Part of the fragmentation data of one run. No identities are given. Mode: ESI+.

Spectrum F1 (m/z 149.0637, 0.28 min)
peak_list <- data.frame(m_z = c(87.041, 105.030, 106.037, 130.009),
  height = c(92, 999, 80, 65))

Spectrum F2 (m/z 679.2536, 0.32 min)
peak_list <- data.frame(m_z = c(233.099, 337.103, 338.105, 365.135, 366.136, 452.052, 487.900, 509.171, 529.939, 552.946, 559.874, 578.836, 598.989, 616.476),
  height = c(47, 501, 169, 999, 146, 42, 76, 66, 49, 40, 66, 63, 57, 68))

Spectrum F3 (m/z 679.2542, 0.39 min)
peak_list <- data.frame(m_z = c(230.909, 337.106, 338.108, 365.135, 366.134, 367.118, 429.677, 449.973, 480.831, 508.014, 514.159, 528.868, 565.008, 616.263),
  height = c(35, 493, 46, 999, 125, 39, 39, 49, 35, 53, 44, 36, 33, 47))

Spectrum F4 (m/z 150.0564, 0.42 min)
peak_list <- data.frame(m_z = c(104.005, 105.030, 126.967, 128.014, 130.973, 132.000, 148.034),
  height = c(473, 999, 263, 294, 305, 252, 242))

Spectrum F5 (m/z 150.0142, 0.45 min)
peak_list <- data.frame(m_z = c(105.031, 106.034, 123.005, 125.954, 130.966, 150.013),
  height = c(999, 654, 205, 196, 233, 420))

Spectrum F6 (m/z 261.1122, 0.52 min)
peak_list <- data.frame(m_z = c(97.062, 142.936, 173.098, 184.981, 193.043, 195.953, 214.928, 238.975, 239.047, 256.965, 259.112, 261.111),
  height = c(71, 54, 120, 54, 71, 63, 63, 52, 46, 44, 60, 999))

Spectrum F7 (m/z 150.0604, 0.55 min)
peak_list <- data.frame(m_z = c(105.011, 105.030, 109.010, 110.009, 121.006, 131.926, 132.002, 143.003, 145.013, 150.061),
  height = c(238, 212, 212, 172, 112, 146, 364, 192, 119, 999))

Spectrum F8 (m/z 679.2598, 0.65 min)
peak_list <- data.frame(m_z = c(337.105, 338.106, 365.137, 366.141, 367.142, 422.453, 424.952, 428.708, 445.534, 456.013, 494.903, 516.891, 622.041, 650.924),
  height = c(704, 131, 999, 433, 62, 49, 51, 59, 78, 47, 49, 55, 92, 47))

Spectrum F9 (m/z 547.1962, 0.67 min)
peak_list <- data.frame(m_z = c(233.076, 239.025, 267.040, 335.011, 337.106, 338.111, 378.983, 380.871, 384.894, 391.432, 413.921, 416.848, 419.127, 430.795),
  height = c(137, 32, 48, 37, 999, 256, 50, 35, 37, 54, 32, 45, 33, 48))

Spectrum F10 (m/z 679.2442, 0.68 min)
peak_list <- data.frame(m_z = c(322.840, 337.062, 337.105, 338.110, 342.891, 365.135, 366.142, 367.173, 450.863, 463.046, 493.960, 533.995, 557.059, 567.094),
  height = c(55, 57, 592, 128, 49, 999, 240, 43, 35, 49, 49, 40, 37, 37))

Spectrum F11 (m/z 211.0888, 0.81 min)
peak_list <- data.frame(m_z = c(104.010, 105.030, 110.065, 125.986, 149.058, 150.056, 187.030, 194.162, 211.087),
  height = c(97, 169, 59, 95, 999, 156, 72, 72, 113))

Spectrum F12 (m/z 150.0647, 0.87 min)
peak_list <- data.frame(m_z = c(104.012, 105.029, 126.039, 132.000, 133.096, 145.923, 150.062),
  height = c(297, 999, 228, 158, 108, 133, 828))

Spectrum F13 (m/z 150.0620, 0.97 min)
peak_list <- data.frame(m_z = c(95.040, 105.030, 132.007),
  height = c(451, 999, 451))

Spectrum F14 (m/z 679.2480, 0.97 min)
peak_list <- data.frame(m_z = c(327.942, 337.104, 338.094, 339.119, 365.136, 366.134, 366.171, 367.149, 389.056, 407.076, 441.850, 584.719, 601.286, 603.933),
  height = c(60, 507, 88, 102, 999, 218, 48, 48, 50, 88, 46, 46, 58, 46))

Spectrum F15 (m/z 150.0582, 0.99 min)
peak_list <- data.frame(m_z = c(105.032, 124.088, 150.061),
  height = c(999, 138, 921))

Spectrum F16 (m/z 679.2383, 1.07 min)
peak_list <- data.frame(m_z = c(232.024, 233.076, 337.071, 337.106, 352.888, 365.136, 366.139, 367.150, 377.849, 378.057, 387.044, 523.966, 632.973, 653.812),
  height = c(101, 62, 119, 803, 98, 999, 279, 59, 72, 62, 57, 62, 72, 80))

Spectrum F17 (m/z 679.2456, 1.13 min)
peak_list <- data.frame(m_z = c(233.071, 285.063, 290.861, 309.952, 337.102, 338.113, 339.116, 365.138, 366.141, 368.937, 406.105, 443.104, 544.803, 560.878),
  height = c(44, 59, 40, 69, 661, 117, 89, 999, 228, 59, 45, 67, 44, 53))

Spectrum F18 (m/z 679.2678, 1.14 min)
peak_list <- data.frame(m_z = c(163.074, 336.939, 337.105, 337.831, 338.096, 340.107, 365.135, 366.135, 455.909, 520.787, 532.033, 578.663, 602.752, 623.985),
  height = c(44, 59, 999, 37, 121, 40, 889, 319, 37, 46, 42, 57, 42, 53))

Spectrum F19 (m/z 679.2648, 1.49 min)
peak_list <- data.frame(m_z = c(210.157, 233.077, 337.106, 338.092, 338.111, 365.138, 366.134, 406.037, 466.995, 472.017, 480.016, 528.431, 569.019, 622.051),
  height = c(49, 41, 455, 43, 76, 999, 211, 47, 50, 43, 41, 50, 41, 49))

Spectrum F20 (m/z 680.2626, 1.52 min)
peak_list <- data.frame(m_z = c(105.029, 233.058, 253.169, 328.026, 337.102, 338.113, 365.138, 366.140, 388.088, 470.982, 498.886, 549.097, 569.341, 593.827),
  height = c(55, 44, 38, 51, 378, 60, 999, 181, 39, 43, 38, 41, 39, 48))

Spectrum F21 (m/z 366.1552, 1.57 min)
peak_list <- data.frame(m_z = c(164.984, 255.106, 284.977, 305.868, 317.839, 323.875, 325.147, 337.198),
  height = c(390, 414, 536, 731, 512, 999, 390, 633))

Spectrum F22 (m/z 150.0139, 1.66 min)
peak_list <- data.frame(m_z = c(88.025, 89.932, 105.031, 106.017, 107.038, 128.014, 135.005, 146.028, 150.011),
  height = c(207, 162, 297, 189, 261, 180, 180, 225, 999))

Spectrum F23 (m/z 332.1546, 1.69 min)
peak_list <- data.frame(m_z = c(83.083, 105.031, 136.918, 149.058, 150.057, 170.899, 212.957, 215.889, 228.963, 241.957, 264.921, 285.001, 289.045, 296.932),
  height = c(57, 130, 57, 999, 113, 47, 47, 64, 47, 52, 47, 52, 66, 47))

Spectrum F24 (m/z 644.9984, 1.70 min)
peak_list <- data.frame(m_z = c(205.081, 300.904, 332.950, 337.106, 346.036, 368.040, 463.884, 481.586, 489.304, 521.866, 529.949, 539.884, 544.460, 558.877),
  height = c(508, 474, 356, 999, 423, 440, 305, 373, 474, 407, 457, 491, 373, 440))

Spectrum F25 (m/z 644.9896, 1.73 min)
peak_list <- data.frame(m_z = c(301.993, 331.035, 334.087, 337.127, 356.836, 438.839, 449.462, 450.980, 459.969, 474.013, 521.925, 574.679, 602.013, 622.059),
  height = c(571, 643, 500, 999, 500, 452, 762, 619, 643, 547, 571, 595, 476, 714))

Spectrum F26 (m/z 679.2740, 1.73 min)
peak_list <- data.frame(m_z = c(313.902, 337.107, 338.107, 346.068, 361.979, 365.138, 366.095, 366.147, 366.872, 444.875, 475.951, 493.755, 538.040, 539.497),
  height = c(71, 480, 255, 59, 66, 999, 66, 113, 66, 61, 69, 66, 64, 61))

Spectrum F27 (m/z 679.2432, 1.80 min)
peak_list <- data.frame(m_z = c(149.059, 239.045, 296.909, 325.993, 326.019, 337.108, 343.938, 365.134, 366.139, 503.918, 530.817, 537.112, 564.830, 588.017),
  height = c(55, 51, 67, 74, 79, 682, 58, 999, 259, 65, 53, 86, 86, 69))

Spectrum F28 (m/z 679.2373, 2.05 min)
peak_list <- data.frame(m_z = c(295.867, 337.109, 338.069, 338.107, 365.137, 366.135, 367.142, 466.282, 471.905, 501.495, 518.263, 554.417, 622.030, 651.397),
  height = c(37, 313, 46, 54, 999, 223, 53, 44, 39, 37, 49, 44, 39, 61))

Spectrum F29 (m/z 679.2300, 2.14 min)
peak_list <- data.frame(m_z = c(326.216, 337.057, 337.106, 338.105, 364.222, 365.136, 366.135, 392.992, 424.789, 476.118, 500.951, 529.745, 568.746, 611.971),
  height = c(29, 24, 341, 57, 24, 999, 140, 22, 27, 23, 28, 22, 26, 22))

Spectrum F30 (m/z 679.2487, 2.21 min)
peak_list <- data.frame(m_z = c(209.093, 337.107, 338.107, 365.136, 366.141, 367.132, 367.175, 423.981, 470.008, 508.976, 540.495, 553.924, 600.141, 641.001),
  height = c(40, 729, 261, 999, 291, 47, 42, 42, 52, 42, 42, 61, 49, 47))

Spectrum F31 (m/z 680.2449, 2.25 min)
peak_list <- data.frame(m_z = c(247.058, 267.241, 337.070, 337.105, 337.145, 338.109, 365.139, 366.134, 367.153, 474.534, 512.026, 574.829, 578.328, 633.042),
  height = c(37, 45, 59, 625, 43, 102, 999, 180, 84, 57, 41, 61, 57, 50))

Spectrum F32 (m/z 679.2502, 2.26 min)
peak_list <- data.frame(m_z = c(228.121, 281.015, 311.925, 320.033, 337.103, 338.117, 365.138, 366.139, 367.139, 393.975, 532.966, 561.017, 583.869, 622.037),
  height = c(33, 35, 30, 30, 362, 53, 999, 171, 59, 31, 39, 38, 37, 50))

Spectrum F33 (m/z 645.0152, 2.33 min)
peak_list <- data.frame(m_z = c(311.157, 334.097, 337.101, 466.985, 473.047, 492.013, 495.991, 505.411, 524.472, 529.603, 543.134, 551.161, 574.945, 645.008),
  height = c(255, 255, 455, 244, 289, 300, 311, 322, 388, 311, 322, 289, 277, 999))

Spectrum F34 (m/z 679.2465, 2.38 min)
peak_list <- data.frame(m_z = c(180.099, 329.083, 337.102, 338.115, 361.059, 365.136, 366.145, 424.795, 466.780, 470.884, 508.887, 545.241, 635.382, 654.629),
  height = c(35, 48, 306, 56, 35, 999, 159, 67, 36, 51, 41, 38, 46, 42))

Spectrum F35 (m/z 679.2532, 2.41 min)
peak_list <- data.frame(m_z = c(242.987, 263.015, 337.104, 338.108, 365.074, 365.135, 366.144, 367.142, 369.302, 450.968, 452.458, 586.090, 650.520, 660.862),
  height = c(30, 33, 513, 105, 39, 999, 242, 95, 32, 27, 38, 28, 47, 28))

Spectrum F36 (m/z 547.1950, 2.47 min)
peak_list <- data.frame(m_z = c(143.045, 233.080, 234.087, 246.851, 291.222, 337.106, 338.107, 365.142, 392.458, 419.455, 422.398, 452.048, 466.852, 501.569),
  height = c(41, 177, 66, 37, 43, 999, 255, 51, 41, 41, 54, 37, 46, 81))

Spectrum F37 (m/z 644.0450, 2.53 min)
peak_list <- data.frame(m_z = c(105.032, 275.037, 281.088, 290.101, 329.967, 334.093, 351.959, 531.900, 540.086, 566.026, 574.916, 579.181, 622.034, 640.993),
  height = c(290, 325, 337, 430, 290, 999, 279, 314, 314, 325, 290, 290, 488, 616))

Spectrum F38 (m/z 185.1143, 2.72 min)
peak_list <- data.frame(m_z = c(145.098, 146.104, 155.110, 159.963, 163.113, 167.109, 174.970, 181.953, 185.112),
  height = c(114, 91, 114, 54, 318, 94, 82, 51, 999))

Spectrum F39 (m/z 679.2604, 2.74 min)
peak_list <- data.frame(m_z = c(141.089, 337.109, 338.113, 365.135, 366.140, 377.885, 398.015, 538.083, 566.201, 567.316, 575.881, 596.996, 622.015, 622.527),
  height = c(46, 484, 233, 999, 368, 46, 62, 49, 49, 47, 73, 49, 62, 51))

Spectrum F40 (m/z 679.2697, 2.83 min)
peak_list <- data.frame(m_z = c(318.110, 337.106, 338.104, 354.876, 365.137, 366.138, 389.177, 402.407, 454.510, 480.131, 554.841, 572.482, 573.214, 589.837),
  height = c(48, 562, 195, 46, 999, 243, 48, 41, 42, 45, 39, 46, 45, 42))

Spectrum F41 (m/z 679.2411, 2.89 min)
peak_list <- data.frame(m_z = c(303.184, 321.167, 337.102, 338.111, 340.028, 365.138, 366.137, 367.153, 379.277, 402.809, 507.522, 573.919, 605.945, 627.875),
  height = c(44, 54, 484, 121, 40, 999, 261, 40, 45, 47, 41, 44, 48, 60))

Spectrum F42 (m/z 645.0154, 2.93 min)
peak_list <- data.frame(m_z = c(187.001, 329.169, 333.113, 335.108, 426.512, 434.426, 506.972, 543.517, 582.981, 602.030, 604.419, 609.313, 622.027, 645.018),
  height = c(543, 608, 630, 630, 651, 565, 782, 999, 521, 608, 651, 999, 868, 825))

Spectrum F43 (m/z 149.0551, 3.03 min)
peak_list <- data.frame(m_z = c(105.030, 121.061, 132.002, 149.058),
  height = c(135, 25, 21, 999))

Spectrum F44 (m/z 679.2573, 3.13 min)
peak_list <- data.frame(m_z = c(282.082, 337.103, 338.112, 339.114, 365.139, 366.141, 366.198, 396.423, 548.958, 559.979, 588.028, 589.006, 610.005, 651.511),
  height = c(40, 393, 76, 49, 999, 235, 40, 52, 45, 49, 40, 42, 49, 40))

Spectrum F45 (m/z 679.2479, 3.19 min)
peak_list <- data.frame(m_z = c(160.991, 231.872, 304.968, 337.108, 338.105, 365.136, 366.052, 366.141, 367.141, 369.215, 403.041, 467.683, 578.939, 613.021),
  height = c(30, 38, 29, 450, 81, 999, 56, 217, 68, 32, 29, 30, 29, 42))

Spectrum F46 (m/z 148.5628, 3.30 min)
peak_list <- data.frame(m_z = c(96.994, 105.031, 117.009, 123.066),
  height = c(311, 999, 333, 430))

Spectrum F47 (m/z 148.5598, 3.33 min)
peak_list <- data.frame(m_z = c(105.030, 132.004),
  height = c(999, 679))

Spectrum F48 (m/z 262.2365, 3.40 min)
peak_list <- data.frame(m_z = c(106.031, 149.004, 158.993, 169.020, 188.981, 209.066, 216.083, 234.054, 237.009),
  height = c(999, 847, 878, 727, 938, 575, 757, 938, 878))

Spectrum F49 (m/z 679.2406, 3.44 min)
peak_list <- data.frame(m_z = c(161.999, 243.102, 337.107, 338.107, 365.137, 366.064, 366.140, 420.214, 475.949, 523.949, 557.050, 562.912, 590.064, 606.805),
  height = c(42, 41, 474, 154, 999, 39, 261, 36, 36, 37, 49, 36, 45, 38))

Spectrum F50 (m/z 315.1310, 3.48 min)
peak_list <- data.frame(m_z = c(105.031, 149.058, 150.061, 207.059, 255.012),
  height = c(104, 999, 118, 24, 21))

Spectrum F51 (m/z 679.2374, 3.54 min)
peak_list <- data.frame(m_z = c(149.058, 269.020, 321.015, 337.103, 338.108, 339.125, 365.136, 366.141, 366.173, 367.140, 391.077, 433.060, 550.980, 569.154),
  height = c(53, 56, 72, 700, 257, 63, 999, 324, 100, 56, 53, 51, 65, 62))

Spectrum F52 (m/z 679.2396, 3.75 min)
peak_list <- data.frame(m_z = c(102.946, 300.007, 333.322, 337.102, 338.106, 365.136, 366.143, 450.130, 464.472, 469.916, 517.793, 540.675, 571.089, 573.056),
  height = c(36, 43, 39, 390, 69, 999, 321, 39, 36, 52, 40, 48, 45, 51))

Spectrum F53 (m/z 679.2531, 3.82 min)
peak_list <- data.frame(m_z = c(337.110, 337.308, 337.329, 338.112, 365.135, 366.135, 413.158, 433.389, 445.331, 472.061, 491.999, 593.537, 610.498, 639.462),
  height = c(650, 55, 55, 103, 999, 201, 68, 53, 74, 62, 57, 59, 88, 55))

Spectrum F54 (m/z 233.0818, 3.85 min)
peak_list <- data.frame(m_z = c(106.040, 117.994, 171.065, 197.134, 215.013, 233.082),
  height = c(46, 87, 106, 98, 79, 999))

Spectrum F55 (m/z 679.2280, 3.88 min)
peak_list <- data.frame(m_z = c(80.941, 219.096, 240.204, 254.152, 337.104, 338.100, 365.081, 365.137, 366.140, 367.134, 461.049, 515.388, 602.307, 623.029),
  height = c(37, 45, 45, 43, 555, 40, 70, 999, 414, 48, 42, 45, 48, 43))

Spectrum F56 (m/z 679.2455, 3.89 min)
peak_list <- data.frame(m_z = c(253.161, 337.106, 338.109, 339.108, 365.136, 366.139, 368.970, 419.108, 431.032, 434.038, 492.019, 576.897, 601.531, 636.952),
  height = c(45, 737, 173, 96, 999, 232, 41, 44, 47, 43, 44, 47, 66, 54))

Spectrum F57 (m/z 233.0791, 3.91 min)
peak_list <- data.frame(m_z = c(105.024, 149.009, 149.072, 160.979, 172.053, 196.037, 211.059, 218.063, 233.080),
  height = c(104, 42, 57, 53, 75, 97, 108, 66, 999))

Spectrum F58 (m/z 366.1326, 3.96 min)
peak_list <- data.frame(m_z = c(135.071, 179.050, 216.911, 234.069, 243.102, 249.021, 265.135, 289.076, 303.017, 314.911, 321.117, 324.328, 331.009, 332.307),
  height = c(656, 562, 843, 531, 656, 531, 999, 593, 624, 687, 593, 562, 624, 687))

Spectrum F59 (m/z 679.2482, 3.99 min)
peak_list <- data.frame(m_z = c(337.066, 337.107, 338.109, 343.071, 363.213, 365.082, 365.137, 366.138, 486.587, 521.380, 567.014, 569.983, 589.098, 607.048),
  height = c(41, 575, 58, 43, 38, 41, 999, 290, 43, 53, 40, 40, 43, 40))

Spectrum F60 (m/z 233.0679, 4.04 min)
peak_list <- data.frame(m_z = c(81.059, 105.031, 169.020, 179.030, 190.964, 195.136, 197.011, 209.062, 211.951, 215.020),
  height = c(590, 454, 477, 999, 568, 545, 681, 500, 409, 386))

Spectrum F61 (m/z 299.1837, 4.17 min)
peak_list <- data.frame(m_z = c(184.173, 207.872, 222.185, 250.927, 252.247, 253.181, 254.249, 275.264, 284.299, 289.935, 297.177, 299.184),
  height = c(36, 22, 30, 25, 36, 86, 24, 21, 35, 46, 29, 999))

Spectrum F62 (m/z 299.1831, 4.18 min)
peak_list <- data.frame(m_z = c(134.091, 163.080, 188.997, 197.103, 213.097, 234.899, 239.204, 261.981, 299.185),
  height = c(54, 71, 88, 103, 80, 68, 68, 57, 999))

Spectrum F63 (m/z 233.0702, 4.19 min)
peak_list <- data.frame(m_z = c(146.060, 146.159, 165.093, 179.000, 209.065, 215.018),
  height = c(383, 350, 316, 366, 999, 749))

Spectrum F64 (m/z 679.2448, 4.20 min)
peak_list <- data.frame(m_z = c(186.047, 237.081, 335.189, 337.102, 338.107, 365.135, 366.141, 518.741, 532.357, 583.207, 620.936, 622.034, 658.551, 675.946),
  height = c(41, 34, 33, 446, 163, 999, 308, 40, 38, 34, 38, 54, 40, 40))

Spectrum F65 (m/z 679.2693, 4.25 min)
peak_list <- data.frame(m_z = c(302.105, 307.748, 337.105, 338.030, 338.107, 339.291, 365.137, 366.139, 448.999, 481.050, 550.038, 569.052, 580.057, 677.042),
  height = c(58, 43, 781, 49, 85, 74, 999, 277, 50, 45, 43, 50, 47, 50))

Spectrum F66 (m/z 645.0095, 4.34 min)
peak_list <- data.frame(m_z = c(231.082, 259.145, 337.112, 344.179, 353.024, 356.863, 366.122, 376.839, 395.231, 415.156, 436.069, 526.017, 595.655, 610.144),
  height = c(221, 206, 999, 282, 213, 175, 175, 191, 236, 213, 213, 236, 191, 213))

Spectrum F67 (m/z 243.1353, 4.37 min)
peak_list <- data.frame(m_z = c(187.094, 201.954, 222.049, 235.991, 243.138),
  height = c(58, 41, 82, 41, 999))

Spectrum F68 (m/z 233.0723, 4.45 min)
peak_list <- data.frame(m_z = c(105.035, 127.955, 149.944, 151.974, 169.952, 179.000, 179.109, 186.008, 196.947, 197.009, 209.061, 209.912),
  height = c(543, 999, 600, 600, 628, 628, 657, 685, 799, 799, 771, 799))

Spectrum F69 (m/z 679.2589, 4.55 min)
peak_list <- data.frame(m_z = c(89.056, 176.878, 267.054, 337.105, 338.109, 339.135, 362.034, 365.136, 366.140, 401.196, 451.120, 472.877, 577.279, 613.048),
  height = c(39, 36, 34, 927, 234, 39, 34, 999, 285, 36, 34, 39, 52, 36))

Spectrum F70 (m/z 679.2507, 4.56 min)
peak_list <- data.frame(m_z = c(337.107, 338.112, 365.073, 365.136, 366.139, 367.138, 391.090, 405.018, 445.127, 475.041, 519.027, 614.352, 631.035, 661.265),
  height = c(528, 109, 26, 999, 164, 32, 23, 23, 25, 29, 27, 26, 23, 27))

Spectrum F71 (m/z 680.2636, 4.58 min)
peak_list <- data.frame(m_z = c(136.915, 337.103, 338.105, 365.136, 365.704, 366.139, 381.096, 439.355, 456.788, 491.931, 526.980, 615.622, 625.199, 631.162),
  height = c(43, 474, 64, 999, 21, 278, 24, 29, 25, 21, 22, 26, 24, 22))

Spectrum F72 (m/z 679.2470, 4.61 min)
peak_list <- data.frame(m_z = c(247.174, 285.081, 315.118, 325.045, 337.104, 338.108, 365.136, 366.143, 436.897, 443.196, 495.828, 524.770, 578.992, 662.610),
  height = c(59, 80, 56, 62, 938, 244, 999, 442, 62, 59, 77, 69, 69, 92))

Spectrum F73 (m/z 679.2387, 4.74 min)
peak_list <- data.frame(m_z = c(218.106, 243.084, 291.234, 333.114, 337.107, 338.109, 346.043, 364.867, 365.136, 366.141, 545.290, 556.140, 588.847, 617.904),
  height = c(44, 48, 50, 36, 527, 182, 41, 36, 999, 258, 36, 39, 37, 39))

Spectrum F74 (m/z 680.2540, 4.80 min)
peak_list <- data.frame(m_z = c(99.981, 107.068, 315.002, 337.107, 339.115, 353.287, 359.135, 364.299, 365.138, 366.141, 389.865, 394.942, 572.707, 620.950),
  height = c(35, 33, 37, 749, 57, 37, 27, 42, 999, 101, 45, 42, 37, 37))

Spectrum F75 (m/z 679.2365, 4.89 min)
peak_list <- data.frame(m_z = c(123.059, 233.075, 334.706, 337.104, 338.111, 339.111, 363.297, 365.137, 365.270, 366.140, 424.254, 503.986, 531.069, 671.116),
  height = c(34, 33, 33, 632, 163, 43, 35, 999, 46, 309, 30, 34, 38, 34))

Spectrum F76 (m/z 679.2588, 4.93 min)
peak_list <- data.frame(m_z = c(115.957, 224.877, 337.106, 337.147, 338.110, 365.137, 366.137, 367.149, 379.004, 411.328, 473.744, 559.067, 581.541, 635.415),
  height = c(59, 38, 579, 46, 172, 999, 235, 51, 40, 38, 38, 61, 41, 69))

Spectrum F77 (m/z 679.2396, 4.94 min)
peak_list <- data.frame(m_z = c(103.034, 337.104, 338.108, 339.119, 365.137, 366.146, 367.146, 484.996, 531.119, 541.187, 603.283, 614.043, 617.324, 677.446),
  height = c(29, 653, 115, 27, 999, 202, 128, 32, 31, 27, 27, 31, 32, 37))

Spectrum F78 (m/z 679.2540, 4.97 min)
peak_list <- data.frame(m_z = c(239.080, 337.106, 338.109, 340.012, 352.016, 355.281, 365.137, 365.182, 366.139, 369.204, 459.510, 632.918, 651.774, 677.482),
  height = c(24, 509, 64, 25, 29, 25, 999, 66, 206, 34, 39, 26, 26, 26))

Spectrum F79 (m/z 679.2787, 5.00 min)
peak_list <- data.frame(m_z = c(294.323, 307.158, 337.103, 338.109, 353.292, 365.022, 365.135, 365.235, 366.142, 367.103, 378.974, 602.755, 613.238, 623.688),
  height = c(31, 23, 462, 135, 31, 22, 999, 31, 169, 35, 27, 27, 43, 25))

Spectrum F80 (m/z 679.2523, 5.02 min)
peak_list <- data.frame(m_z = c(115.955, 222.889, 337.106, 338.106, 338.143, 362.202, 365.140, 366.085, 366.140, 367.312, 378.130, 529.206, 551.987, 582.540),
  height = c(37, 34, 902, 133, 37, 48, 999, 73, 343, 58, 41, 41, 46, 32))

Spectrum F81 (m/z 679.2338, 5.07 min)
peak_list <- data.frame(m_z = c(337.104, 338.112, 365.137, 366.140, 367.053, 367.139, 449.008, 488.054, 675.461),
  height = c(430, 68, 999, 277, 24, 48, 27, 24, 26))

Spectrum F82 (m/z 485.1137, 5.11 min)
peak_list <- data.frame(m_z = c(144.963, 152.074, 163.081, 173.100, 205.935, 205.966, 235.020, 337.123, 454.292, 470.086, 478.241, 482.239, 482.424, 485.116),
  height = c(79, 76, 87, 53, 90, 70, 65, 62, 79, 56, 65, 84, 79, 999))

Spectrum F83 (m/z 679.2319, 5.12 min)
peak_list <- data.frame(m_z = c(254.958, 287.278, 311.250, 337.104, 337.714, 338.113, 353.281, 365.135, 366.135, 367.204, 386.233, 503.258, 586.012, 596.964),
  height = c(25, 25, 28, 679, 35, 109, 28, 999, 237, 28, 36, 31, 37, 35))

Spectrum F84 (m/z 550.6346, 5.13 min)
peak_list <- data.frame(m_z = c(109.099, 142.920, 142.935, 172.130, 281.046, 337.109, 338.109, 442.281, 494.208, 495.230, 512.284, 547.456, 548.360, 550.627),
  height = c(71, 68, 58, 51, 53, 289, 200, 66, 51, 61, 53, 74, 71, 999))

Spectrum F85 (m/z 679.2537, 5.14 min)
peak_list <- data.frame(m_z = c(89.059, 153.057, 335.155, 337.108, 338.119, 365.136, 366.138, 367.176, 437.194, 464.769, 485.114, 501.521),
  height = c(28, 25, 22, 428, 67, 999, 265, 30, 20, 23, 24, 29))

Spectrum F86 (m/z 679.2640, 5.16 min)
peak_list <- data.frame(m_z = c(115.074, 276.196, 336.141, 337.060, 337.105, 338.107, 365.137, 365.203, 366.141, 367.156, 512.098, 632.113, 654.980, 677.542),
  height = c(26, 22, 42, 31, 428, 75, 999, 28, 236, 46, 30, 24, 24, 31))

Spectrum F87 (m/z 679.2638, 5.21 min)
peak_list <- data.frame(m_z = c(175.129, 313.336, 337.105, 338.073, 338.107, 365.138, 366.144, 366.193, 367.091, 367.145, 448.047, 483.343, 677.474),
  height = c(22, 23, 664, 28, 132, 999, 240, 24, 22, 58, 22, 21, 33))

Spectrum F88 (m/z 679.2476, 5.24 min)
peak_list <- data.frame(m_z = c(197.086, 333.167, 336.154, 337.105, 338.114, 338.793, 353.285, 365.079, 365.135, 366.141, 452.282, 644.396, 677.470),
  height = c(20, 24, 27, 640, 97, 20, 33, 29, 999, 232, 24, 24, 25))

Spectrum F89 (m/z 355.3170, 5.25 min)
peak_list <- data.frame(m_z = c(89.041, 97.043, 101.042, 107.048, 131.086, 233.075, 251.254, 313.294, 314.298, 331.303, 332.303, 333.302, 349.314, 355.315),
  height = c(90, 101, 94, 94, 201, 114, 94, 187, 243, 999, 198, 111, 90, 219))

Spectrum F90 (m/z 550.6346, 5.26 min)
peak_list <- data.frame(m_z = c(196.863, 223.094, 233.076, 330.809, 337.106, 338.110, 353.188, 361.053, 461.253, 467.021, 483.697, 548.223, 548.619, 550.628),
  height = c(40, 37, 42, 42, 82, 112, 35, 66, 33, 48, 46, 33, 44, 999))

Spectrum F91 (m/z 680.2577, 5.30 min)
peak_list <- data.frame(m_z = c(108.083, 175.128, 231.052, 337.105, 337.140, 338.106, 339.080, 339.118, 365.138, 366.138, 367.136, 647.532, 677.471),
  height = c(24, 20, 26, 421, 58, 160, 25, 26, 999, 186, 26, 29, 29))

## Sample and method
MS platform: maXis
Study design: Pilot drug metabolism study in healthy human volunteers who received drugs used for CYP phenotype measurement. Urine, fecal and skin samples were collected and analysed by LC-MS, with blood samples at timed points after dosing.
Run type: blank
Data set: DrugMetabolism
MassIVE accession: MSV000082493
